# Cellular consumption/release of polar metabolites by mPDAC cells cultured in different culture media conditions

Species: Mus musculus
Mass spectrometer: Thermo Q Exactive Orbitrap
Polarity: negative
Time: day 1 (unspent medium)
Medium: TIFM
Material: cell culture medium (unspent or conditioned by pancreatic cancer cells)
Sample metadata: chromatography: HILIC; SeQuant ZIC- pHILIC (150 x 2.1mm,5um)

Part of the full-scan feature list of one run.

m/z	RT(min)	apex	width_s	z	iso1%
338.005	11.95	3.3e4	16	-	-
435.069	11.95	3.0e4	8	-	-
300.981	11.95	2.8e4	17	-	-
140.073	11.95	2.4e4	61	-	-
361.032	11.95	2.3e4	7	-	-
152.004	11.95	2.1e4	33	-	-
400.967	11.95	2.0e4	12	-	-
349.004	11.95	2.0e4	12	-	-
444.918	11.97	8.7e4	11	-	-
447.066	11.97	6.7e4	17	1	22
519.056	11.97	5.3e4	10	-	-
443.921	11.97	3.3e4	10	-	-
74.025	11.97	2.7e4	25	-	-
184.063	11.97	2.7e4	65	-	-
343.953	11.97	2.5e4	22	-	-
440.977	11.97	2.5e4	11	-	-
393.047	11.97	2.5e4	13	-	-
291.972	11.97	2.4e4	5	-	-
416.969	11.99	8.7e4	13	-	-
445.019	11.99	7.7e4	11	-	-
365.943	11.99	6.5e4	13	-	-
418.921	11.99	6.2e4	23	-	-
588.948	11.99	4.7e4	16	-	-
281.007	11.99	4.3e4	13	-	-
159.498	11.99	3.6e4	16	-	-
234.961	11.99	3.4e4	11	-	-
469.048	11.99	3.3e4	16	-	-
522.895	11.99	3.0e4	13	-	-
545.043	11.99	2.9e4	16	-	-
306.079	11.99	2.1e4	17	-	-
229.954	11.99	2.0e4	11	-	-
414.981	12.01	2.1e5	17	1	17
156.983	12.01	1.0e5	12	-	-
287.965	12.01	7.3e4	13	-	-
265.045	12.01	3.7e4	15	-	-
685.119	12.01	3.3e4	10	-	-
369.950	12.01	3.1e4	10	-	-
142.052	12.01	3.1e4	41	-	-
116.036	12.01	2.9e4	34	-	-
423.979	12.01	2.3e4	7	-	-
